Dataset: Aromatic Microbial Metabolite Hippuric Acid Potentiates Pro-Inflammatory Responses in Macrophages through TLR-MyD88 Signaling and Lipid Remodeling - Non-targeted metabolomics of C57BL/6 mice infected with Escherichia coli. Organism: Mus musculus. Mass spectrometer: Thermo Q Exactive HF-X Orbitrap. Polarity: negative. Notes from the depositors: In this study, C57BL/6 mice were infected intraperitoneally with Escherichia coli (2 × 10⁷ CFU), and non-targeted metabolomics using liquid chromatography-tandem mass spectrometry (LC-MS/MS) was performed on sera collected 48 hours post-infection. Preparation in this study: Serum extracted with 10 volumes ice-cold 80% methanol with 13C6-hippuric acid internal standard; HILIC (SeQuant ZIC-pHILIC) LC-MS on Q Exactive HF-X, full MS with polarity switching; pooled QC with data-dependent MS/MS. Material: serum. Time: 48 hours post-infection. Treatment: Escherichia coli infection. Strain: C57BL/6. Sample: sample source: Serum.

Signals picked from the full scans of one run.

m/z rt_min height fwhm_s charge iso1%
193.0717 7.44 2.6e5 13 - -
412.9691 7.44 2.6e5 10 - -
140.0716 7.44 2.2e5 70 - -
84.0091 7.46 1.7e6 19 - -
120.0698 7.46 1.5e6 10 - -
394.9583 7.46 8.4e5 9 1 14
145.0505 7.46 4.8e5 15 - -
192.9885 7.46 4.3e5 7 - -
309.0635 7.46 3.7e5 8 - -
327.0569 7.46 3.0e5 9 - -
316.9809 7.48 3.1e6 11 - -
278.0566 7.48 2.5e6 6 1 7
271.0672 7.48 9.1e5 7 1 8
315.9845 7.48 7.3e5 9 - -
288.1453 7.48 5.8e5 8 1 14
313.0234 7.48 3.5e5 6 - -
346.1178 7.48 3.3e5 7 - -
335.0431 7.48 3.0e5 8 - -
633.1773 7.48 2.9e5 45 1 25
318.9777 7.48 2.3e5 9 - -
75.0087 7.50 1.6e6 32 - -
76.9700 7.50 1.1e6 10 - -
293.0491 7.50 3.1e5 7 - -
308.9952 7.52 7.8e5 10 - -
317.9800 7.52 2.6e5 11 1 31
139.9844 7.55 7.9e5 8 - -
293.0687 7.55 2.6e5 11 - -
211.0014 7.57 4.1e6 8 1 4
95.9802 7.57 9.7e5 227 - -
168.0243 7.59 3.1e6 5 - -
149.0454 7.59 3.0e6 9 1 4
115.0764 7.59 2.1e6 20 - -
121.0294 7.59 2.0e6 18 - -
84.0091 7.59 1.9e6 11 - -
303.0583 7.59 1.4e6 7 1 10
379.0299 7.59 7.5e5 7 - -
96.9772 7.59 7.1e5 12 - -
246.0983 7.59 3.2e5 10 - -
272.8833 7.59 2.6e5 18 - -
168.0776 7.61 1.3e6 10 1 7
190.0509 7.61 5.2e5 9 - -
333.0691 7.61 3.5e5 8 - -
343.0783 7.63 5.4e5 10 1 16
138.0196 7.65 3.9e6 45 - -
143.1076 7.65 2.4e6 11 - -
98.9668 7.65 2.3e6 17 - -
101.0607 7.65 2.0e6 63 - -
87.0451 7.65 1.5e6 87 - -
213.0075 7.65 4.4e5 9 - -
228.0878 7.65 2.6e5 23 - -
147.0298 7.67 1.6e6 10 - -
357.0315 7.67 1.5e6 9 1 10
165.0194 7.67 5.9e5 14 1 8
124.0151 7.67 5.8e5 7 - -
377.0587 7.67 5.6e5 17 1 13
166.0133 7.67 3.4e5 16 - -
378.1091 7.67 3.1e5 14 - -
266.9464 7.67 2.5e5 15 - -
168.0180 7.68 1.2e6 9 - -
359.0986 7.68 9.4e5 10 1 13
189.0030 7.68 6.0e5 12 - -
89.0244 7.70 1.7e6 42 - -
187.1088 7.70 8.4e5 8 1 9
336.0469 7.70 6.1e5 12 1 38
167.0030 7.70 2.5e5 6 - -
336.0528 7.72 2.9e6 11 1 8
359.0483 7.72 1.2e6 16 1 11
76.9700 7.72 1.2e6 11 - -
185.0125 7.72 8.6e5 10 - -
180.0665 7.72 7.7e5 3 - -
83.7633 7.72 2.5e5 11 - -
215.0328 7.74 5.2e5 14 - -
115.0764 7.76 2.0e6 5 - -
245.1143 7.76 1.6e6 11 1 10
101.0243 7.76 1.3e6 17 1 5
222.0983 7.76 1.3e6 11 1 7
73.0294 7.76 1.1e6 10 - -
95.9801 7.76 1.0e6 18 - -
347.0846 7.76 2.4e5 8 - -
231.1548 7.78 2.3e6 11 1 8
152.1198 7.78 2.3e5 11 - -
179.0561 7.80 2.4e6 10 1 7
145.0142 7.80 6.6e5 37 1 7
181.0699 7.80 5.7e5 5 - -
248.0598 7.82 4.2e5 12 - -
416.1426 7.82 3.1e5 29 - -
350.2284 7.82 2.1e5 8 - -
245.0432 7.83 2.5e6 9 1 6
232.9247 7.83 3.7e5 10 - -
193.0133 7.85 1.2e6 5 - -
174.9566 7.85 1.0e6 19 - -
97.0042 7.85 8.2e5 5 - -
354.0319 7.85 3.0e5 8 - -
147.0298 7.87 2.0e6 15 - -
203.1037 7.87 5.1e5 26 - -
391.1547 7.87 4.3e5 9 1 17
189.0905 7.87 2.7e5 11 - -
157.0326 7.87 2.2e5 7 - -
193.0134 7.89 1.6e6 5 - -
87.0087 7.89 1.4e6 12 - -
195.0106 7.89 5.5e5 7 - -
336.8985 7.89 5.0e5 35 - -
338.1107 7.89 3.9e5 10 - -
123.9020 7.89 3.2e5 68 - -
383.1226 7.89 2.2e5 8 - -
116.0352 7.89 2.2e5 16 - -
76.9700 7.91 1.2e6 17 - -
171.0662 7.91 3.4e5 19 - -
114.0308 7.93 2.7e6 7 - -
97.0043 7.93 1.9e6 9 - -
174.9566 7.93 1.3e6 4 - -
360.0928 7.93 6.7e5 9 1 12
164.0387 7.93 3.3e5 10 - -
143.1077 7.95 2.4e6 27 - -
158.0336 7.95 6.0e5 13 - -
157.0326 7.95 3.2e5 9 - -
95.9801 7.97 1.0e6 4 - -
298.0283 7.97 6.3e5 17 - -
114.0308 7.98 2.8e6 6 1 3
315.0808 7.98 2.3e6 11 1 8
368.1246 7.98 1.8e6 15 1 13
363.0795 7.98 7.0e5 11 - -
353.0951 7.98 4.5e5 10 1 13
517.0889 7.98 3.3e5 9 - -
337.0628 8.00 3.6e6 10 1 9
91.0221 8.00 3.6e6 71 - -
377.0022 8.00 2.7e6 17 1 5
299.0247 8.00 2.6e6 16 1 6
398.0989 8.00 1.5e6 8 1 15
391.1095 8.00 7.5e5 8 1 15
376.0058 8.00 6.8e5 16 - -
177.0404 8.00 6.0e5 9 - -
454.9796 8.00 4.9e5 15 1 21
548.1511 8.00 4.2e5 14 1 18
375.0771 8.00 3.9e5 11 - -
353.0367 8.00 2.9e5 10 - -
206.0491 8.00 2.7e5 10 - -
157.1233 8.02 2.5e6 80 - -
152.0353 8.02 4.8e5 533 - -
369.0162 8.02 3.1e5 17 - -
179.0186 8.02 2.7e5 19 - -
378.0014 8.02 2.5e5 15 - -
394.0162 8.02 2.1e5 17 - -
385.1161 8.04 1.1e6 9 1 15
384.1197 8.04 2.9e5 10 - -
73.0295 8.06 1.0e6 14 - -
124.0402 8.06 4.1e5 73 - -
332.1254 8.06 2.4e5 10 - -
75.0087 8.08 1.1e6 42 - -
395.0126 8.08 7.2e5 19 - -
363.0230 8.08 3.5e5 12 - -
115.0764 8.10 2.1e6 87 - -
181.0718 8.10 2.0e6 14 - -
195.0569 8.10 7.1e5 12 - -
369.0846 8.10 3.1e5 11 - -
173.0931 8.12 1.6e6 9 1 8
182.0320 8.12 2.7e5 12 - -
213.0769 8.12 2.2e5 11 - -
194.9059 8.13 2.2e6 25 - -
272.8833 8.13 4.1e5 9 - -
96.9697 8.15 2.6e6 45 - -
208.9346 8.15 5.3e5 12 - -
134.8946 8.15 4.6e5 5 - -
100.9855 8.15 2.9e5 65 - -
210.9316 8.15 2.5e5 7 - -
226.9966 8.15 2.3e5 12 - -
413.1110 8.15 2.3e5 10 - -
269.0143 8.17 3.8e5 14 - -
211.0013 8.17 3.8e5 10 - -
232.9247 8.17 3.2e5 19 - -
245.0434 8.17 3.2e5 11 - -
169.0870 8.17 2.5e5 33 - -
76.9700 8.19 1.2e6 22 - -
346.9915 8.19 4.4e5 15 - -
391.0180 8.19 2.4e5 17 - -
172.9579 8.21 1.9e6 7 - -
287.0167 8.21 4.2e5 16 1 15
290.0883 8.21 3.6e5 10 - -
154.9474 8.21 2.9e5 23 - -
365.0020 8.21 2.4e5 14 - -
206.0493 8.23 3.6e5 11 - -
966.5755 8.23 3.5e5 8 - -
966.3521 8.23 2.5e5 10 3 148
84.0091 8.25 2.2e6 47 - -
95.9801 8.25 1.0e6 115 - -
89.0245 8.27 1.5e6 5 - -
232.0827 8.27 2.5e5 15 - -
966.9091 8.27 2.3e5 10 - -
179.0561 8.30 1.2e6 9 - -
159.0662 8.30 6.9e5 11 1 7
172.9579 8.34 1.8e6 14 - -
419.0130 8.34 2.9e5 14 - -
515.0008 8.34 2.6e5 15 - -
267.0723 8.36 2.4e6 8 1 9
71.0138 8.36 1.2e6 7 - -
193.0353 8.36 8.8e5 5 - -
437.0234 8.36 7.3e5 16 - -
147.0299 8.38 3.5e6 24 1 6
503.2113 8.38 2.5e6 9 1 19
116.9285 8.38 2.3e6 25 - -
245.0126 8.38 7.1e5 11 1 10
141.0169 8.38 3.9e5 10 - -
264.0548 8.38 2.9e5 12 - -
137.0079 8.38 2.6e5 10 - -
243.0986 8.38 2.4e5 25 - -
361.0075 8.40 2.8e6 8 1 2
101.0244 8.40 2.0e6 14 - -
174.9566 8.40 1.6e6 28 - -
310.1022 8.40 9.8e5 7 1 13
360.0110 8.40 7.1e5 8 - -
438.9846 8.40 4.3e5 9 1 17
195.9058 8.40 2.4e5 25 - -
362.0070 8.40 2.2e5 8 - -
438.1610 8.40 2.2e5 7 - -
390.1444 8.40 2.1e5 8 - -
191.0198 8.42 4.0e6 16 - -
215.0329 8.42 3.2e6 11 1 5
283.0299 8.42 1.5e6 9 1 5
521.0990 8.42 1.3e6 10 1 18
128.0352 8.42 9.6e5 30 - -
237.0617 8.42 5.3e5 10 - -
143.5564 8.42 4.5e5 9 - -
243.0180 8.42 4.2e5 10 - -
463.0936 8.42 3.8e5 8 - -
305.0337 8.42 3.6e5 8 - -
445.0830 8.42 3.6e5 9 - -
282.0336 8.42 3.5e5 9 - -
265.1480 8.42 3.4e5 16 - -
520.1028 8.42 3.3e5 10 - -
273.0077 8.42 3.0e5 11 - -
353.0899 8.42 2.8e5 11 - -
397.1159 8.42 2.3e5 14 - -
425.1111 8.44 3.8e6 10 1 14
87.0087 8.44 2.4e6 29 1 4
359.1197 8.44 1.4e6 9 1 14
547.1693 8.44 8.8e5 9 1 17
424.1148 8.44 7.5e5 12 1 16
209.0303 8.44 7.4e5 28 - -
278.9814 8.44 5.7e5 13 - -
427.1265 8.44 4.4e5 10 1 16
605.1751 8.44 3.2e5 9 - -
174.8988 8.44 2.5e5 9 - -
231.0875 8.44 2.3e5 7 - -
117.9286 8.44 2.3e5 14 - -
546.1731 8.44 2.2e5 8 - -
282.0515 8.44 2.2e5 7 - -
419.1786 8.44 2.2e5 8 - -
371.0832 8.44 2.1e5 12 - -
179.0561 8.46 4.1e6 13 - -
113.0244 8.46 3.7e6 10 - -
89.0244 8.46 3.0e6 20 1 3
79.9573 8.46 2.7e6 4 - -
193.0353 8.46 2.2e6 9 1 5
413.1351 8.46 1.2e6 7 1 16
297.9726 8.46 1.0e6 8 - -
205.0353 8.46 6.6e5 9 - -
281.0272 8.46 5.2e5 10 - -
206.0104 8.46 3.8e5 7 - -
381.0847 8.46 2.8e5 11 - -
375.9501 8.46 2.4e5 6 - -
172.9008 8.46 2.3e5 10 - -
541.1937 8.46 2.1e5 6 - -
271.0041 8.47 3.2e6 7 1 6
335.0953 8.47 1.0e6 16 - -
382.0482 8.47 5.6e5 6 - -
486.0221 8.47 2.8e5 9 - -
298.1143 8.49 2.4e6 10 1 12
242.0519 8.49 7.5e5 16 - -
364.0921 8.49 3.6e5 8 - -
367.1111 8.49 3.5e5 15 - -
233.1030 8.49 3.5e5 15 - -
299.0537 8.49 3.4e5 9 - -
239.1150 8.51 3.7e6 11 1 10
306.1002 8.51 3.1e5 12 - -
521.0335 8.51 2.7e5 15 - -
364.1298 8.51 2.4e5 11 - -
262.0569 8.51 2.2e5 12 - -
113.0243 8.53 3.5e6 9 - -
187.0612 8.53 3.5e5 10 - -
253.0565 8.53 3.2e5 15 - -
143.1076 8.55 2.6e6 37 - -
123.6062 8.57 4.7e5 15 - -
80.9651 8.57 3.3e5 34 - -
81.9531 8.61 6.2e5 12 - -
106.9808 8.61 4.7e5 15 - -
250.0215 8.61 4.0e5 11 - -
936.6042 8.61 2.6e5 8 - -
135.0450 8.61 2.3e5 69 - -
499.0519 8.62 3.2e6 12 1 8
111.9471 8.62 1.8e6 15 - -
624.0669 8.62 1.5e6 12 1 9
749.0823 8.62 1.1e6 12 1 20
874.0977 8.62 8.2e5 12 1 39
163.9998 8.62 3.3e5 12 - -
149.0454 8.62 3.1e5 29 - -
374.0367 8.62 3.1e5 10 - -
811.5902 8.62 2.6e5 7 2 91
91.0220 8.64 3.5e6 13 - -
125.0043 8.64 2.1e6 12 - -
123.0615 8.64 6.7e5 12 - -
189.0881 8.64 2.5e5 9 - -
188.0564 8.66 4.9e5 12 - -
124.4103 8.66 4.9e5 17 - -
171.0064 8.68 4.0e6 10 - -
318.0959 8.68 3.4e6 10 1 11
381.1104 8.68 2.7e6 10 1 14
256.0956 8.68 2.5e6 10 1 6
101.0243 8.68 1.9e6 16 - -
197.0220 8.68 1.4e6 10 - -
88.0404 8.68 1.2e6 6 - -
130.0619 8.68 1.1e6 3 - -
117.0193 8.68 7.7e5 36 - -
189.0769 8.68 4.6e5 12 - -
78.9590 8.68 4.4e5 10 - -
506.1248 8.68 2.2e5 10 - -
91.0220 8.70 3.7e6 21 - -
226.0486 8.70 5.4e5 10 - -
242.0800 8.70 4.6e5 10 - -
631.1403 8.70 2.5e5 9 - -
138.0196 8.72 3.9e6 46 - -
71.0138 8.72 2.4e6 11 - -
246.0982 8.72 9.2e5 8 - -
563.2211 8.72 6.9e5 8 1 28
125.0130 8.72 3.2e5 4 - -
245.0125 8.72 2.4e5 8 - -
281.1067 8.72 2.1e5 8 - -
202.0720 8.74 2.3e6 4 1 15
73.0295 8.74 1.1e6 39 - -
119.0349 8.74 1.0e6 31 - -
630.1221 8.74 4.0e5 6 - -
492.1205 8.74 3.5e5 7 - -
505.1066 8.74 3.4e5 7 - -
382.1040 8.75 1.3e6 10 1 17
143.0349 8.75 1.0e6 36 1 8
131.0348 8.75 4.8e5 36 - -
95.0138 8.75 3.8e5 28 - -
382.0484 8.75 3.3e5 10 - -
89.0244 8.77 3.6e6 10 1 4
161.0455 8.77 1.9e6 33 - -
124.0107 8.77 1.5e6 15 - -
547.1691 8.77 9.2e5 9 1 23
359.1197 8.77 8.6e5 11 1 13
228.0813 8.77 6.1e5 11 - -
511.1612 8.77 5.9e5 6 - -
72.9930 8.77 4.1e5 11 - -
353.0960 8.77 4.0e5 9 - -
387.1652 8.77 3.3e5 7 - -
605.1749 8.77 2.9e5 9 - -
636.1762 8.77 2.5e5 4 - -
125.0241 8.77 2.4e5 33 - -
125.0176 8.79 1.7e6 10 - -
277.0588 8.79 9.7e5 13 - -
232.0827 8.79 5.0e5 10 - -
130.0510 8.79 4.9e5 12 - -
98.0069 8.79 2.8e5 9 - -
546.1729 8.79 2.1e5 10 - -
366.1090 8.81 3.6e6 11 1 15
75.0087 8.81 9.9e5 42 - -
445.0829 8.81 2.8e5 12 - -
779.3565 8.81 2.6e5 7 1 37
129.0193 8.83 3.6e6 10 - -
267.0722 8.83 1.8e6 9 1 9
174.9566 8.83 1.4e6 25 - -
112.0516 8.83 1.3e6 12 1 6
386.1464 8.83 3.2e5 8 - -
379.0691 8.83 3.1e5 17 1 20
89.0374 8.83 2.3e5 13 - -
179.0561 8.85 3.3e6 6 - -
261.1317 8.85 1.2e6 8 1 7
299.0247 8.85 5.7e5 17 - -
131.0591 8.85 5.0e5 9 - -
309.1093 8.85 4.4e5 10 1 23
654.3413 8.85 3.0e5 8 1 28
397.0795 8.85 3.0e5 15 - -
175.0611 8.85 2.7e5 10 - -
96.0202 8.85 2.5e5 9 - -
283.0299 8.87 9.7e5 11 - -
392.2014 8.87 4.5e5 9 - -
92.0475 8.87 4.0e5 11 - -
89.0244 8.89 2.0e6 15 - -
259.0571 8.89 4.9e5 10 - -
360.0111 8.89 3.6e5 10 - -
143.0713 8.89 2.9e5 12 - -
283.1137 8.90 2.4e6 9 1 10
361.0073 8.90 1.6e6 9 1 11
145.0506 8.90 1.1e6 6 - -
341.1500 8.90 6.3e5 11 1 13
288.0759 8.90 3.2e5 7 - -
200.0565 8.90 2.2e5 9 - -
121.0294 8.92 1.9e6 7 - -
187.0612 8.92 9.8e5 9 1 8
438.9845 8.92 2.7e5 7 - -
255.9813 8.92 2.5e5 12 - -
209.0303 8.94 1.9e6 19 1 6
175.0247 8.94 1.6e6 11 - -
96.9697 8.94 1.4e6 6 - -
76.9700 8.94 9.6e5 9 - -
152.0440 8.94 4.0e5 12 - -
108.0124 8.94 3.9e5 8 - -
99.0087 8.94 3.1e5 31 - -
